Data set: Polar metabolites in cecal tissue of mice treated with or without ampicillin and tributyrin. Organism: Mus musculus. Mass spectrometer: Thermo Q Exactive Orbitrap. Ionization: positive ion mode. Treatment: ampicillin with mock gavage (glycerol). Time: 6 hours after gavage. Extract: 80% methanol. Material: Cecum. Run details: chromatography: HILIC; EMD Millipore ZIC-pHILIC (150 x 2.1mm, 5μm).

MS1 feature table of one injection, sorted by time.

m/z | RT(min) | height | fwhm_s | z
311.040 | 8.40 | 2.7e5 | 21 | -
194.117 | 8.40 | 2.6e5 | 65 | -
103.086 | 8.40 | 1.2e5 | 61 | -
224.114 | 8.40 | 8.3e4 | 19 | -
611.266 | 8.41 | 6.4e4 | 19 | 1
123.055 | 8.43 | 5.4e5 | 15 | -
105.074 | 8.43 | 3.6e5 | 21 | -
95.060 | 8.43 | 1.4e5 | 175 | -
138.066 | 8.43 | 5.5e4 | 44 | -
169.133 | 8.43 | 4.3e4 | 29 | -
100.075 | 8.46 | 5.6e5 | 25 | -
166.072 | 8.46 | 1.7e5 | 15 | -
203.102 | 8.46 | 1.3e5 | 21 | -
58.065 | 8.46 | 1.3e5 | 13 | -
117.102 | 8.46 | 9.5e4 | 105 | -
116.107 | 8.46 | 8.2e4 | 100 | -
128.107 | 8.46 | 8.2e4 | 38 | -
225.123 | 8.46 | 8.1e4 | 21 | -
181.009 | 8.46 | 7.8e4 | 23 | -
89.059 | 8.46 | 7.7e4 | 31 | -
154.061 | 8.46 | 7.6e4 | 13 | -
169.061 | 8.46 | 5.7e4 | 13 | -
80.049 | 8.46 | 5.3e4 | 31 | -
146.117 | 8.46 | 5.3e4 | 21 | -
298.114 | 8.50 | 4.2e5 | 19 | -
210.076 | 8.50 | 1.1e5 | 21 | -
541.074 | 8.50 | 1.2e5 | 19 | 1
525.100 | 8.50 | 1.0e5 | 19 | 1
200.128 | 8.53 | 1.6e5 | 25 | -
192.065 | 8.53 | 1.3e5 | 17 | -
156.077 | 8.53 | 5.7e4 | 27 | -
108.048 | 8.56 | 5.2e4 | 17 | -
113.034 | 8.56 | 4.2e4 | 17 | -
606.182 | 8.57 | 4.8e4 | 13 | 1
160.133 | 8.59 | 1.0e5 | 17 | -
134.081 | 8.62 | 5.7e5 | 40 | -
105.074 | 8.62 | 4.0e5 | 25 | -
200.176 | 8.62 | 3.1e5 | 19 | 1
116.143 | 8.62 | 1.5e5 | 25 | -
114.055 | 8.62 | 1.2e5 | 33 | -
164.092 | 8.62 | 9.7e4 | 23 | -
182.027 | 8.62 | 9.4e4 | 19 | -
168.065 | 8.62 | 9.3e4 | 19 | -
155.118 | 8.62 | 8.3e4 | 17 | -
156.102 | 8.62 | 7.7e4 | 31 | -
176.092 | 8.62 | 7.6e4 | 21 | -
115.086 | 8.62 | 5.0e4 | 33 | -
130.122 | 8.62 | 4.9e4 | 29 | -
146.106 | 8.62 | 4.6e4 | 17 | -
162.055 | 8.62 | 4.3e4 | 17 | -
146.056 | 8.62 | 4.3e4 | 17 | -
241.154 | 8.66 | 5.7e5 | 118 | -
140.070 | 8.66 | 3.6e5 | 13 | -
100.039 | 8.66 | 9.7e4 | 50 | -
182.117 | 8.66 | 9.4e4 | 17 | -
207.080 | 8.66 | 8.3e4 | 15 | -
186.076 | 8.66 | 6.0e4 | 21 | -
192.069 | 8.66 | 5.8e4 | 21 | -
276.180 | 8.66 | 5.2e4 | 15 | -
104.045 | 8.66 | 5.2e4 | 42 | -
122.027 | 8.66 | 4.3e4 | 13 | -
139.123 | 8.69 | 3.9e5 | 15 | 1
85.028 | 8.69 | 1.3e5 | 8 | -
120.065 | 8.69 | 1.0e5 | 55 | -
127.086 | 8.69 | 9.2e4 | 298 | -
148.060 | 8.69 | 8.2e4 | 35 | -
110.071 | 8.69 | 4.6e4 | 33 | -
97.039 | 8.69 | 4.1e4 | 21 | -
244.190 | 8.72 | 1.4e5 | 59 | -
180.102 | 8.72 | 4.9e4 | 23 | -
164.074 | 8.72 | 4.5e4 | 13 | -
62.060 | 8.72 | 4.1e4 | 21 | -
106.086 | 8.75 | 3.2e5 | 44 | -
136.112 | 8.75 | 3.2e5 | 12 | -
191.085 | 8.75 | 1.6e5 | 17 | -
129.138 | 8.75 | 1.3e5 | 100 | -
232.118 | 8.75 | 1.1e5 | 29 | -
277.199 | 8.75 | 8.9e4 | 52 | -
277.095 | 8.75 | 7.1e4 | 27 | -
278.211 | 8.75 | 6.7e4 | 31 | -
210.087 | 8.75 | 6.5e4 | 21 | -
185.128 | 8.75 | 6.4e4 | 19 | -
96.044 | 8.75 | 5.9e4 | 40 | -
339.345 | 8.75 | 4.7e4 | 25 | -
141.074 | 8.75 | 4.2e4 | 13 | -
100.075 | 8.78 | 4.9e5 | 11 | -
125.071 | 8.78 | 1.4e5 | 61 | -
130.050 | 8.78 | 1.2e5 | 25 | -
98.071 | 8.78 | 9.3e4 | 258 | -
256.165 | 8.78 | 7.7e4 | 46 | -
102.055 | 8.78 | 7.7e4 | 40 | -
126.128 | 8.78 | 4.6e4 | 13 | -
236.073 | 8.78 | 4.3e4 | 8 | -
512.268 | 8.79 | 5.6e4 | 19 | 1
529.294 | 8.79 | 4.5e4 | 19 | 1
228.098 | 8.82 | 5.9e5 | 13 | 1
74.096 | 8.82 | 3.0e5 | 268 | -
260.160 | 8.82 | 2.1e5 | 34 | -
287.127 | 8.82 | 1.0e5 | 15 | -
125.107 | 8.82 | 9.3e4 | 29 | -
